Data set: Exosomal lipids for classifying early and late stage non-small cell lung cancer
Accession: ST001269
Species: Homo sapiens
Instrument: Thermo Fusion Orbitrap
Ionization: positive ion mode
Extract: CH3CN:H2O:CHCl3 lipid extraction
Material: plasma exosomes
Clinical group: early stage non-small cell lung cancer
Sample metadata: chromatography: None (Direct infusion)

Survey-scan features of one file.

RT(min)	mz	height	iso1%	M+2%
1.05	573.161	2.6e4	-	-
1.05	669.180	2.5e4	-	-
1.14	879.820	2.8e4	-	-
1.41	551.217	3.5e4	-	-
1.41	424.897	2.6e4	-	-
1.50	353.266	3.1e4	-	-
1.59	650.796	3.9e4	-	-
1.59	354.895	2.5e4	-	-
1.59	744.852	2.3e4	-	-
1.68	906.826	3.0e4	-	-
1.77	442.301	3.2e4	-	-
1.86	1219.826	4.1e4	-	-
1.95	173.450	8.3e4	-	-
1.95	646.124	2.7e4	-	-
2.04	1210.813	3.6e4	-	-
2.04	312.290	2.9e4	-	-
2.04	625.236	2.8e4	-	-
2.04	612.102	2.6e4	-	-
2.40	392.288	3.4e4	-	-
2.40	301.141	3.2e4	-	-
2.67	291.136	4.7e4	-	-
2.76	680.480	4.2e6	-	-
2.76	664.457	9.1e5	-	-
2.76	245.267	5.4e5	-	-
2.76	760.585	4.2e5	-	-
2.76	736.543	2.3e5	-	-
2.76	906.710	1.9e5	55	-
2.76	217.084	1.7e5	-	-
2.76	271.274	1.3e5	-	-
2.76	692.480	1.2e5	-	-
2.76	540.330	7.4e4	-	-
2.76	496.304	6.9e4	-	-
2.76	258.170	6.7e4	-	-
2.76	201.089	6.0e4	-	-
2.76	584.357	5.9e4	-	-
2.76	270.206	5.8e4	-	-
2.76	410.472	5.8e4	-	-
2.76	290.296	5.4e4	-	-
2.76	762.592	4.8e4	-	-
2.76	750.559	4.5e4	-	-
